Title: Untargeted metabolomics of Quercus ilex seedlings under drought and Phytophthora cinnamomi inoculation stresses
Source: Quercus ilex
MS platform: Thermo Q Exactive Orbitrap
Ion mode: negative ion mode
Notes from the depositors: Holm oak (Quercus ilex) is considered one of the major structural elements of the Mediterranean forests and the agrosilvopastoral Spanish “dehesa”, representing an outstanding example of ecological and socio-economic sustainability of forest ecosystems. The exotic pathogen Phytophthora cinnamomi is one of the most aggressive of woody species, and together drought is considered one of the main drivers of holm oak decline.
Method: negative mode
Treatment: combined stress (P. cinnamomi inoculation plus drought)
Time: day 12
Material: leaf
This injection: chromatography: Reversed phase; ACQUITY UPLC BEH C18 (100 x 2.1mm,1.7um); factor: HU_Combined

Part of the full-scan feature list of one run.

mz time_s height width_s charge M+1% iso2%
293.088 440 2.9e6 3 - - -
573.185 440 2.7e6 4 1 29 -
500.181 440 1.9e6 4 1 19 -
1037.407 440 9.2e5 4 - - -
127.055 440 8.0e5 3 - - -
112.989 441 3.8e6 36 - - -
167.108 441 3.7e6 4 - - -
508.243 441 1.9e6 4 - - -
463.220 441 1.6e6 3 1 44 -
357.103 441 8.1e5 3 - - -
89.024 441 1.7e6 5 - - -
647.329 441 1.1e6 2 1 24 -
475.288 441 9.6e5 3 - - -
551.214 441 8.9e5 3 - - -
705.369 441 8.6e5 3 1 48 -
373.259 441 1.3e6 5 - - -
99.926 441 7.6e5 5 - - -
531.241 442 3.2e6 3 1 29 -
243.160 442 3.0e6 3 1 19 -
597.291 442 2.9e6 3 1 34 -
237.061 442 9.9e5 17 - - -
130.944 442 8.6e6 3 - - -
91.004 442 5.2e6 3 - - -
643.183 442 3.8e6 8 - - -
242.943 442 3.2e6 26 - - -
185.118 442 1.9e6 3 - - -
389.181 442 1.4e6 4 1 24 -
445.207 442 1.4e6 4 - - -
469.229 442 1.1e6 3 1 21 -
559.200 442 6.6e6 3 1 27 -
463.255 442 2.6e6 3 1 33 -
131.944 442 1.1e6 23 - - -
489.234 443 2.3e6 5 1 26 -
335.113 443 7.8e5 3 1 23 -
115.921 443 2.6e6 3 - - -
101.024 443 1.4e6 4 - - -
223.097 443 1.2e6 3 - - -
505.229 443 9.0e5 5 1 24 -
91.004 444 4.6e6 2 1 4 -
333.138 444 1.2e6 3 1 22 -
645.183 444 9.9e5 3 1 39 -
644.187 444 1.2e6 9 - - -
535.276 444 1.8e6 4 1 32 -
195.051 444 8.9e5 8 - - -
451.218 444 8.7e5 3 - - -
149.045 445 1.4e6 9 - - -
101.024 445 1.3e6 1 - - -
113.025 445 9.6e5 2 - - -
441.253 445 9.4e5 3 - - -
233.085 445 8.4e5 3 - - -
310.931 445 1.4e6 6 - - -
311.098 445 9.3e5 3 - - -
613.286 445 8.5e5 3 1 35 -
447.222 445 7.1e6 3 1 23 4
293.088 445 5.1e6 3 1 12 -
112.982 445 2.4e6 8 - - -
89.024 445 1.8e6 24 - - -
565.162 445 1.2e6 4 1 27 -
421.281 445 1.0e6 6 1 22 -
378.918 445 8.7e5 6 - - -
579.174 446 3.4e6 4 1 31 12
483.200 446 2.3e6 5 1 26 34
489.268 446 1.5e6 4 - - -
575.269 446 9.8e5 3 1 26 -
629.205 446 8.1e5 4 - - -
405.285 446 8.7e6 4 1 24 2
627.167 446 2.7e6 10 1 28 -
731.349 446 2.2e6 3 1 36 12
199.134 446 9.6e5 4 - - -
617.317 446 8.3e5 7 - - -
753.332 446 7.9e5 3 1 44 -
545.200 446 4.0e6 4 1 21 7
717.370 446 8.3e5 3 1 48 -
91.004 447 4.3e6 3 - - -
255.160 447 2.7e6 3 1 16 -
643.277 447 9.4e5 3 1 30 -
291.121 447 3.7e6 3 1 17 -
473.273 447 2.5e6 6 1 25 -
545.405 447 1.6e6 3 1 35 -
715.316 447 1.5e6 2 1 43 -
367.116 447 1.4e6 3 1 13 -
373.150 447 1.3e6 3 1 22 -
581.260 447 8.6e5 3 1 36 -
551.250 447 2.7e6 3 - - -
513.231 447 1.7e6 3 1 29 -
383.063 447 1.2e6 4 1 16 -
631.203 447 1.1e6 3 1 38 -
701.336 447 8.8e5 3 - - -
685.380 447 7.8e5 3 1 45 -
445.244 447 4.1e6 3 1 24 -
315.076 447 2.4e6 3 1 15 -
285.043 447 1.0e6 3 - - -
491.232 447 8.5e5 5 - - -
371.243 448 5.8e6 3 1 21 -
283.095 448 5.1e6 3 1 10 -
457.068 448 1.3e6 3 1 16 -
330.041 448 1.3e6 3 1 18 -
585.364 448 1.1e6 3 1 43 -
611.307 448 1.1e6 3 1 40 -
365.181 448 1.1e6 3 - - -
325.036 448 1.0e6 3 - - -
231.124 448 8.4e5 3 - - -
305.077 448 4.9e6 3 1 11 -
389.080 448 2.2e6 4 1 18 -
78.959 448 2.1e6 8 - - -
461.215 448 1.8e6 2 1 23 44
243.077 448 1.5e6 3 - - -
297.076 448 1.8e6 3 1 20 -
569.354 448 1.7e6 9 - - -
373.064 448 1.4e6 3 1 14 -
270.096 448 1.0e6 3 - - -
655.333 449 4.1e6 3 1 44 9
411.069 449 2.3e6 3 1 28 -
373.259 449 1.1e6 7 1 26 -
479.156 449 9.2e5 3 1 26 -
637.341 449 8.1e5 8 - - -
509.224 449 1.9e6 3 1 20 -
593.130 449 1.9e6 3 1 28 -
228.160 450 8.9e5 3 - - -
379.270 451 8.3e5 3 1 15 -
559.275 451 7.7e5 4 1 37 -
577.286 451 2.6e6 4 1 34 -
573.195 451 1.5e6 4 1 25 -
511.195 451 8.4e5 3 1 28 38
531.243 451 8.2e5 5 - - -
589.211 452 5.6e6 3 1 26 6
91.004 452 4.9e6 5 - - -
611.307 452 1.4e6 3 1 42 -
463.255 452 9.1e5 6 1 26 -
213.113 453 3.5e6 3 1 12 -
575.270 453 9.5e5 3 1 33 -
459.224 453 8.6e5 3 1 28 -
505.229 453 3.8e6 4 1 23 -
539.250 453 2.6e6 3 1 30 8
503.250 453 9.3e5 4 1 33 -
749.133 453 2.4e6 3 1 31 8
569.260 453 1.6e6 3 1 33 -
755.161 454 2.7e6 3 1 43 -
613.192 454 4.0e6 3 1 36 8
225.113 454 6.8e6 3 1 14 -
513.232 454 7.6e5 4 - - -
479.213 455 2.5e6 3 1 24 -
445.244 455 1.8e6 6 1 24 -
315.181 455 1.3e6 3 1 19 -
247.095 455 1.1e6 3 1 14 -
569.354 455 8.4e5 4 - - -
101.934 455 2.2e6 10 - - -
113.989 456 8.6e6 5 - - -
112.982 456 2.3e6 4 - - -
267.124 457 7.1e6 3 1 14 -
599.234 457 2.4e6 5 1 30 -
289.106 457 1.2e6 3 1 18 -
351.217 457 1.2e6 3 1 21 -
685.380 457 9.8e5 3 1 39 -
469.229 457 1.3e6 3 1 23 -
152.978 458 1.5e6 62 - - -
343.046 458 9.8e5 3 1 15 -
511.240 458 7.6e5 2 1 30 -
561.216 458 5.8e6 3 1 26 6
112.982 458 2.5e6 5 - - -
545.200 458 1.5e6 4 1 23 -
112.982 459 2.5e6 5 - - -
223.097 459 1.3e6 3 1 13 -
483.200 459 8.2e5 4 1 27 40
447.223 459 2.5e6 3 1 25 -
575.231 459 1.7e6 3 1 29 -
597.255 459 8.5e5 3 1 46 -
443.153 459 2.8e6 3 1 18 -
635.140 459 2.5e6 3 1 38 10
507.208 459 2.4e6 3 - - -
749.133 459 8.0e5 3 1 40 -
577.211 459 4.9e6 6 1 26 5
537.218 459 1.9e6 3 1 25 -
483.223 459 1.5e6 3 1 31 -
561.195 459 1.2e6 5 1 24 -
569.224 460 2.0e6 3 1 29 -
112.992 460 7.8e5 32 - - -
113.989 460 8.4e6 3 - - -
523.239 460 1.4e6 3 1 25 13
463.255 461 8.5e5 5 1 25 -
563.236 461 7.8e5 3 1 26 -
363.275 461 1.2e6 3 1 20 -
101.934 461 2.3e6 6 - - -
613.192 462 1.2e6 3 1 31 -
301.165 462 2.3e6 3 1 19 -
577.286 462 2.1e6 4 1 29 -
235.926 462 2.0e6 90 1 14 -
551.249 462 1.0e6 3 1 38 -
631.297 462 8.4e5 3 1 31 -
209.082 463 4.5e6 4 1 12 -
483.187 463 2.6e6 3 1 29 -
323.075 463 1.5e6 4 1 18 -
283.155 463 1.1e6 3 1 21 -
755.162 464 1.9e6 5 1 45 14
537.291 464 1.5e6 3 1 29 -
112.981 464 2.6e6 9 - - -
503.250 464 1.4e6 3 1 28 -
491.232 464 1.1e6 3 - - -
405.286 464 6.9e6 4 1 22 -
473.273 464 3.6e6 3 1 24 -
